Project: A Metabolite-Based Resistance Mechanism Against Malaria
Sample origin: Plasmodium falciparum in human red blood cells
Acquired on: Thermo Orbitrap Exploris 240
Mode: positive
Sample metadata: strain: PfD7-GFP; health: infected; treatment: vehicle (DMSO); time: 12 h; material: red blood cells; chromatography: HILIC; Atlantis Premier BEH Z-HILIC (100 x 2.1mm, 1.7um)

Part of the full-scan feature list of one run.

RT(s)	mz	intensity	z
819	840.2208	8.1e4	2
819	892.1145	6.1e4	-
819	191.1023	5.9e4	-
820	273.0366	2.7e5	-
820	243.0261	8.3e4	-
820	842.7761	8.3e4	-
820	842.0540	6.6e4	-
820	802.3679	6.2e4	-
820	219.0049	3.0e5	-
820	237.0154	2.3e5	-
820	313.0290	1.7e5	-
820	374.3007	1.0e5	-
820	721.3824	9.8e4	-
821	844.5525	8.2e4	-
821	261.0366	7.6e4	-
821	893.5301	6.0e4	-
822	351.2054	5.2e5	-
822	843.7785	2.0e5	-
822	842.2774	1.2e5	-
822	839.1096	7.1e4	-
823	896.5845	2.1e5	-
823	842.3877	1.5e5	-
823	796.2620	1.3e5	-
823	840.6677	1.1e5	-
823	846.9988	1.1e5	-
823	798.3158	1.0e5	-
823	891.7043	9.7e4	-
823	794.8414	8.5e4	-
824	889.8808	1.2e5	-
824	796.3160	1.1e5	-
824	893.4121	1.0e5	-
824	794.7885	1.0e5	-
824	840.8895	9.3e4	-
824	797.8943	9.2e4	-
824	888.2335	9.1e4	-
824	797.6846	8.1e4	1
824	794.7353	7.8e4	-
824	892.2342	7.3e4	-
824	844.4409	7.1e4	-
824	838.5528	7.0e4	-
824	385.1452	6.8e4	-
824	138.1137	6.7e4	-
824	839.2240	6.7e4	3
824	802.1036	6.6e4	-
824	888.1131	6.1e4	-
825	129.1384	3.3e5	-
825	890.4109	2.1e5	-
825	134.0940	1.3e5	-
825	896.7024	1.2e5	-
825	800.1023	1.2e5	-
825	893.3523	9.8e4	-
825	483.1219	9.8e4	-
825	321.1061	8.9e4	-
825	759.5523	8.5e4	-
825	756.3481	8.2e4	-
825	797.7897	8.1e4	-
825	802.5242	8.1e4	-
825	805.5294	8.0e4	-
825	795.3139	7.5e4	-
825	423.1367	7.2e4	-
825	445.1185	6.5e4	-
825	857.7675	6.1e4	-
826	147.1619	1.8e5	-
826	357.2161	1.5e5	-
826	203.2227	1.3e5	-
826	265.1866	1.1e5	-
826	888.2900	1.1e5	-
826	891.6465	1.1e5	-
826	112.1119	1.0e5	-
826	688.5013	9.0e4	-
826	842.6654	8.8e4	-
826	857.6682	8.6e4	-
826	155.0788	7.9e4	-
826	373.0142	7.8e4	-
826	235.0219	7.6e4	-
826	887.2881	7.5e4	-
826	798.9972	7.1e4	-
826	401.1103	6.3e4	-
826	177.0607	6.3e4	-
826	174.1598	6.2e4	-
827	890.3515	1.7e5	-
827	756.5995	1.2e5	-
827	847.1082	1.0e5	-
827	839.0528	7.5e4	2
827	888.8201	6.8e4	-
827	275.0375	6.0e4	-
828	757.6015	2.1e5	-
828	843.6116	2.1e5	-
828	893.2343	1.6e5	-
828	796.7362	1.5e5	-
828	805.7398	9.5e4	-
828	837.2197	9.0e4	-
828	838.6649	8.7e4	3
828	887.9985	6.5e4	-
828	795.5237	5.9e4	-
829	802.3137	1.0e5	-
829	262.1393	6.3e4	-
830	759.3015	2.1e5	-
830	798.1588	9.7e4	-
830	798.4737	8.0e4	-
830	721.5734	5.7e4	-
831	798.2094	1.3e5	-
831	721.0495	9.4e4	-
831	840.6659	8.1e4	-
831	112.0948	5.9e4	-
831	844.6091	5.9e4	-
832	890.1161	9.2e4	-
832	798.5789	8.3e4	-
832	793.9991	6.9e4	-
833	374.3007	1.1e5	-
833	798.5262	1.2e5	-
833	206.0549	1.1e5	-
833	840.7759	9.9e4	-
833	839.7216	7.7e4	-
833	794.0508	7.7e4	-
833	837.9420	6.9e4	-
834	347.1668	1.3e5	-
834	239.1056	6.2e4	-
834	896.8219	5.7e4	-
835	839.0543	6.2e4	-
836	795.5770	1.1e5	-
836	796.5269	8.7e4	-
836	893.9367	7.6e4	-
836	846.9980	7.6e4	-
836	844.6642	6.4e4	-
837	842.1107	9.3e4	-
837	850.1094	7.2e4	-
837	837.8857	6.3e4	-
837	795.1046	6.1e4	-
838	335.1919	2.6e5	-
838	838.1627	8.5e4	-
838	800.3661	8.4e4	-
838	888.0549	8.1e4	-
838	892.9372	7.9e4	-
838	844.1090	6.1e4	-
839	799.5805	1.4e5	-
839	893.4704	1.1e5	-
839	756.5012	9.1e4	-
839	840.8874	9.0e4	-
839	858.2798	7.6e4	-
839	893.9950	7.6e4	-
839	898.8772	6.3e4	-
840	324.0584	2.2e5	-
840	850.2803	9.9e4	-
840	796.4206	9.6e4	-
840	309.1651	9.0e4	-
840	844.5520	8.3e4	-
840	842.9422	8.1e4	3
840	800.2603	7.1e4	-
840	843.0005	6.7e4	-
841	799.1571	2.2e5	-
841	721.4786	1.4e5	-
841	844.0001	1.1e5	-
841	802.3662	1.0e5	-
841	346.0404	8.8e4	-
841	892.3515	7.1e4	-
841	843.1652	7.0e4	-
842	850.1669	1.3e5	-
842	469.0487	1.1e5	-
842	894.1728	9.1e4	-
842	887.4078	9.1e4	-
842	839.4438	7.3e4	-
842	889.0591	7.3e4	-
843	888.1726	1.3e5	1
843	844.1636	8.4e4	-
843	802.2074	7.3e4	-
844	889.9987	1.2e5	-
844	805.5819	1.1e5	-
844	794.7353	8.1e4	-
845	797.5800	1.3e5	-
845	756.9513	1.3e5	-
845	844.0537	1.2e5	-
845	892.2924	1.1e5	-
845	838.0534	9.5e4	-
845	837.8303	8.2e4	-
845	798.4720	7.9e4	-
845	885.5221	6.2e4	-
845	894.4099	6.2e4	-
845	841.9458	1.4e5	-
845	375.3211	1.3e5	-
845	798.2631	1.1e5	-
845	844.7176	1.1e5	-
845	886.4667	9.1e4	-
845	797.8421	8.9e4	-
845	839.2763	8.6e4	-
845	805.4757	8.1e4	-
845	794.4707	7.7e4	-
845	794.6826	7.1e4	-
845	850.6081	6.3e4	-
846	799.6865	1.3e5	-
846	721.0965	1.3e5	-
846	721.1442	1.1e5	-
846	891.4694	1.0e5	-
846	795.1037	9.6e4	-
846	759.1502	8.3e4	-
846	794.2087	7.4e4	-
846	779.6084	7.0e4	-
846	793.8924	6.9e4	-
846	888.9382	6.1e4	-
847	798.0526	1.6e5	-
847	846.6084	1.4e5	-
847	723.2878	1.2e5	-
847	723.2395	1.1e5	-
847	837.1647	1.0e5	-
847	839.1097	8.1e4	-
847	886.2895	7.9e4	-
847	857.7686	7.9e4	-
847	795.4728	7.8e4	-
847	840.1100	7.5e4	-
847	891.4101	7.3e4	-
847	839.3309	6.4e4	-
848	608.0879	4.2e5	1
848	794.9453	1.4e5	-
848	838.1641	1.3e5	-
848	844.8294	1.3e5	-
848	891.6444	1.1e5	-
848	887.4661	1.0e5	-
848	805.6342	8.5e4	-
848	805.6869	8.4e4	-
848	204.0862	6.4e4	-
848	625.1144	5.8e4	-
849	688.6837	1.2e5	-
849	840.7773	1.2e5	-
849	723.3357	1.1e5	-
849	798.1048	1.1e5	-
849	630.0699	9.5e4	-
849	892.8802	9.4e4	-
849	888.1141	9.2e4	-
849	850.1125	8.9e4	-
849	779.4259	7.7e4	-
850	894.1726	1.8e5	-
850	756.5998	1.3e5	-
850	846.6653	1.1e5	-
850	797.9989	7.8e4	-
850	850.5598	7.5e4	-
850	796.6853	6.1e4	-
851	891.7623	1.6e5	-
851	885.4070	1.3e5	1
851	892.0576	1.3e5	-
851	844.2733	9.4e4	-
851	291.1295	7.7e4	-
851	798.5267	7.4e4	-
851	462.1935	6.1e4	-
852	319.1607	2.7e5	-
852	842.6098	1.9e5	-
852	891.9983	1.8e5	-
852	858.1711	1.6e5	-
852	758.3500	1.1e5	-
852	887.5852	1.1e5	-
852	802.3130	8.2e4	-
852	839.8302	7.8e4	-
852	848.2694	6.5e4	-
853	885.5768	1.1e5	-
853	892.2352	9.1e4	-
853	894.4673	6.8e4	-
854	759.5516	2.1e5	-
854	842.1661	1.4e5	-
854	793.9437	1.3e5	-
854	688.5927	1.2e5	-
854	896.7621	1.1e5	-
854	840.0546	1.1e5	-
854	798.4206	8.3e4	-
854	779.5179	8.2e4	-
854	841.9997	7.4e4	-
855	844.5518	1.6e5	-
855	794.4722	1.0e5	-
855	890.1755	9.1e4	-
855	893.5297	8.5e4	-
855	838.3304	8.0e4	-
855	846.1621	6.2e4	-
856	798.9456	1.1e5	-
856	758.4499	1.0e5	-
856	793.8388	7.2e4	-
857	840.3323	1.8e5	-
857	441.1102	1.3e5	-
857	837.8856	1.1e5	-
857	842.8325	1.0e5	-
857	890.1170	9.2e4	-
857	843.2734	8.1e4	-
857	262.1393	6.2e4	-
857	794.7869	1.4e5	-
857	800.1031	1.4e5	-
857	896.3494	1.3e5	-
857	898.8207	7.0e4	-
857	897.8767	6.8e4	-
857	756.6511	6.0e4	-
858	840.4988	2.5e5	-
858	843.8898	2.4e5	-
858	204.1338	1.1e5	-
858	858.0595	8.2e4	-
859	891.3540	1.7e5	-
859	891.5280	1.6e5	-
859	840.8337	1.4e5	-
859	798.8430	1.1e5	-
859	838.2745	1.1e5	-
859	758.0503	1.0e5	-
859	839.4394	7.9e4	-
859	836.2778	7.7e4	-
859	688.5019	7.1e4	-
859	845.4392	6.4e4	-
859	894.4087	6.2e4	-
859	88.5562	5.9e4	-
860	799.5280	2.7e5	-
860	799.8902	9.2e4	-
860	857.1671	6.5e4	-
861	892.9382	1.5e5	-
861	721.5251	1.2e5	-
861	843.0534	1.1e5	-
861	839.2777	1.1e5	2
861	839.5552	9.7e4	-
861	842.8891	7.7e4	-
862	840.7772	1.5e5	-
862	838.4423	1.2e5	-
862	893.5268	1.1e5	-
862	800.1540	1.0e5	-
862	261.0366	1.0e5	-
862	755.1500	1.0e5	-
862	887.5257	9.3e4	-
862	885.4653	8.5e4	3
863	889.9390	2.5e5	-
863	842.4994	2.5e5	-
863	794.7360	2.0e5	-
863	794.8940	1.6e5	-
863	838.6105	1.3e5	-
863	840.8882	1.3e5	-
863	480.2607	9.8e4	-
863	844.1080	8.8e4	2
863	893.5866	8.3e4	-
863	836.4994	7.9e4	-
864	796.2627	1.9e5	-
864	893.2348	1.9e5	-
864	896.8771	1.8e5	-
864	797.5793	1.7e5	-
864	888.9400	1.5e5	-
864	844.1627	1.5e5	-
864	889.1143	1.3e5	-
864	891.7055	1.3e5	-
864	759.6516	1.3e5	-
864	892.2932	1.2e5	-
864	839.6090	1.2e5	-
864	847.2210	9.4e4	-
864	893.6467	9.3e4	-
864	843.2210	9.0e4	-
865	843.3862	2.6e5	-
865	894.2334	2.3e5	-
865	887.3494	1.3e5	1
865	802.4715	1.2e5	-
865	799.7868	1.2e5	-
865	795.3675	1.1e5	-
865	721.0485	1.1e5	-
865	801.5263	9.4e4	-
865	887.4083	7.6e4	-
866	841.8899	1.5e5	-
866	718.0108	1.5e5	-
866	894.1124	1.3e5	-
866	799.6324	1.3e5	-
866	805.7402	1.2e5	-
866	893.4691	1.2e5	-
866	839.6665	1.2e5	-
866	756.3497	7.1e4	-
867	234.1445	1.7e5	-
867	800.0500	1.7e5	-
867	687.0813	1.7e5	-
867	839.2208	1.2e5	-
867	844.0532	1.2e5	-
867	837.3296	1.1e5	-
867	892.7606	9.1e4	-
867	795.9992	8.2e4	-
867	878.2825	6.8e4	-
868	799.2640	4.2e5	-
868	893.9370	1.7e5	-
868	842.6649	1.7e5	-
868	721.0962	1.6e5	3
868	839.4977	1.3e5	2
868	688.4101	1.1e5	-
868	844.9972	9.5e4	-
868	858.5060	9.3e4	-
868	836.2182	8.6e4	-
868	283.0185	6.6e4	-
870	796.7901	3.2e5	-
870	838.7203	2.7e5	-
870	756.4003	1.7e5	-
870	799.9438	1.2e5	-
870	858.2813	1.2e5	-
870	758.2008	1.0e5	-
870	225.0155	7.9e4	-
870	590.8137	7.4e4	-
870	891.9386	2.8e5	1
870	840.1661	1.6e5	-
870	847.1648	1.6e5	-
870	892.2335	1.5e5	-
870	892.6422	9.4e4	-
870	278.0631	7.4e4	-
870	61.0395	6.9e4	-
871	838.9428	2.4e5	-
871	798.2100	2.2e5	-
871	842.8326	1.9e5	2
871	794.0507	1.4e5	1
871	889.4095	1.2e5	-
872	843.7234	3.5e5	1
